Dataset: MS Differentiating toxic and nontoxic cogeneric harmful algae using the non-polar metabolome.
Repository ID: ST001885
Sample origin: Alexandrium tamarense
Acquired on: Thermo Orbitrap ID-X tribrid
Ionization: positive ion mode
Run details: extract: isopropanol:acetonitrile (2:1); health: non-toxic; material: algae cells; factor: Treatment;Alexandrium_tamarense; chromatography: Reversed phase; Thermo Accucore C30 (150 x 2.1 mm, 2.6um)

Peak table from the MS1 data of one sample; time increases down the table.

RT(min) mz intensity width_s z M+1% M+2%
4.28 416.373 5.9e5 28 - - -
4.28 591.498 5.4e5 4 1 44 -
4.28 645.488 5.1e5 3 1 42 -
4.28 919.558 4.3e5 12 - - -
4.29 1347.971 1.4e6 4 1 93 55
4.29 707.536 1.2e6 6 1 48 -
4.29 794.651 4.9e5 6 1 59 -
4.30 924.692 5.2e5 6 1 53 25
4.30 827.599 4.3e5 4 1 54 -
4.31 768.635 8.8e5 5 1 69 19
4.31 970.682 7.3e5 4 1 57 19
4.31 810.573 6.5e5 4 1 53 14
4.31 520.494 4.1e5 5 1 29 -
4.32 690.507 7.4e5 6 1 54 -
4.33 672.523 4.1e6 5 1 41 10
4.33 717.581 4.3e5 3 - - -
4.34 716.523 1.7e6 5 1 50 11
4.34 668.619 1.4e6 4 1 49 9
4.34 716.487 4.3e5 4 1 56 15
4.35 694.505 7.6e5 5 1 37 -
4.36 828.635 3.0e6 4 1 57 15
4.37 757.552 1.4e6 6 1 53 -
4.37 478.389 1.2e6 19 1 33 -
4.37 837.552 4.5e5 4 1 62 -
4.38 1448.003 9.2e5 4 1 104 47
4.38 677.583 4.5e5 6 1 56 -
4.39 935.553 1.0e6 6 1 56 22
4.39 751.470 9.4e5 6 1 50 16
4.39 713.514 7.7e5 5 1 65 17
4.39 803.484 4.5e5 5 1 47 -
4.40 715.566 2.7e6 6 1 45 10
4.40 894.682 1.8e6 4 1 65 20
4.40 800.619 4.8e5 4 1 51 -
4.40 814.635 4.5e5 5 1 60 -
4.41 391.284 2.0e6 52 - - -
4.41 698.539 1.3e6 5 1 36 -
4.41 1297.956 9.5e5 4 1 102 49
4.41 371.316 8.9e5 18 - - -
4.41 492.405 7.2e5 24 - - -
4.41 385.274 7.1e5 5 1 27 -
4.42 608.525 2.2e6 6 1 42 -
4.42 592.650 1.4e6 4 1 42 9
4.42 545.456 1.2e6 6 1 36 -
4.42 1002.739 1.2e6 4 1 70 24
4.42 960.692 9.3e5 4 1 70 23
4.42 1016.755 8.4e5 4 1 71 26
4.42 405.213 7.2e5 28 - - -
4.42 564.470 6.0e5 6 - - -
4.43 965.600 1.8e6 4 1 51 22
4.43 932.661 1.8e6 4 1 68 21
4.43 677.619 8.4e5 4 1 32 -
4.43 691.635 4.5e5 4 1 51 -
4.44 635.572 1.3e6 4 - - -
4.44 761.677 1.0e6 4 1 57 11
4.44 1325.003 6.7e5 4 1 73 45
4.45 1147.909 2.5e6 4 1 74 30
4.45 656.540 1.1e6 4 1 60 -
4.45 670.556 7.5e5 4 1 56 -
4.45 578.536 6.4e5 5 1 35 -
4.46 766.560 4.0e6 4 1 46 10
4.46 563.467 1.6e6 6 - - -
4.46 582.500 1.4e6 6 1 12 -
4.46 1174.956 1.4e6 5 1 80 31
4.46 1180.021 1.3e6 4 1 73 39
4.46 494.566 1.2e6 5 1 41 -
4.46 749.533 6.5e5 3 1 36 -
4.46 577.519 6.0e5 3 1 40 -
4.46 774.573 6.0e5 3 1 62 -
4.46 920.698 4.4e5 4 1 80 -
4.47 733.645 1.3e6 5 1 53 18
4.47 848.625 9.3e5 3 1 50 17
4.47 1365.055 9.0e5 5 1 91 49
4.47 691.562 5.9e5 5 1 50 -
4.47 941.527 5.2e5 4 1 63 31
4.47 601.423 4.2e5 6 - - -
4.47 1567.116 8.3e5 5 1 71 49
4.47 912.635 4.4e5 6 1 68 -
4.47 1415.056 4.3e5 4 1 90 45
4.48 775.549 4.2e6 5 1 53 15
4.48 771.573 1.2e6 5 - - -
4.49 797.530 4.1e6 4 1 44 9
4.49 772.574 2.0e6 3 1 59 -
4.49 872.604 1.2e6 2 1 84 -
4.49 814.619 1.0e6 3 1 33 17
4.49 656.525 9.6e5 3 1 44 -
4.49 819.513 6.5e5 4 1 52 -
4.49 1202.003 6.4e5 4 1 101 43
4.49 611.465 5.6e5 2 - - -
4.50 846.609 1.4e6 4 1 51 -
4.50 606.509 1.2e6 3 1 34 -
4.50 851.564 8.8e5 3 1 58 -
4.50 896.640 6.0e5 4 1 80 -
4.50 1197.924 4.4e5 3 1 81 -
4.51 609.449 3.4e6 3 1 38 8
4.51 1224.972 1.5e6 3 1 65 37
4.51 668.525 7.3e5 4 1 65 -
4.51 820.606 5.7e5 3 - - -
4.51 1099.675 5.2e5 4 - - -
4.51 657.520 5.0e5 3 - - -
4.51 313.274 3.9e5 6 - - -
